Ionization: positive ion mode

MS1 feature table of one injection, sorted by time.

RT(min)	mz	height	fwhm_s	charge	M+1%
10.61	468.312	2.3e1	7	-	-
10.62	285.124	2.3e1	8	-	-
10.62	111.984	1.6e1	8	-	-
10.64	497.319	6.6e1	3	-	-
10.65	1152.646	4.1e1	6	-	-
10.65	478.276	3.9e1	4	-	-
10.65	706.832	2.7e1	5	-	-
10.65	458.268	2.4e1	11	-	-
10.66	702.356	2.2e1	5	-	-
10.66	1375.750	1.9e1	3	-	-
10.66	673.316	1.6e1	6	-	-
10.67	715.333	3.9e1	7	-	-
10.67	243.214	3.5e1	4	-	-
10.67	709.424	2.4e1	5	-	-
10.67	660.373	2.0e1	6	-	-
10.67	624.815	1.6e1	5	-	-
10.68	677.375	3.7e1	5	-	-
10.68	733.313	2.8e1	2	-	-
10.68	309.219	2.1e1	3	-	-
10.68	728.290	1.8e1	2	-	-
10.68	368.649	1.8e1	4	-	-
10.69	141.964	4.0e1	36	-	-
10.69	130.973	3.3e1	6	-	-
10.69	158.007	2.3e1	18	-	-
10.70	492.278	5.0e1	12	1	35
10.70	286.626	1.8e1	7	-	-
10.71	128.955	3.5e1	31	-	-
10.71	287.625	1.9e1	6	-	-
10.71	540.314	1.7e1	4	-	-
10.72	452.247	3.6e1	10	-	-
10.72	143.966	2.0e1	13	-	-
10.73	113.017	1.5e1	10	-	-
10.75	141.989	1.9e1	8	-	-
10.77	521.271	3.6e1	10	-	-
10.77	112.519	1.6e1	8	-	-
10.78	241.893	1.8e1	6	-	-
10.79	115.967	2.5e1	26	-	-
10.80	493.272	1.6e1	5	-	-
10.81	111.986	1.5e1	11	-	-
10.82	143.963	1.9e1	3	-	-
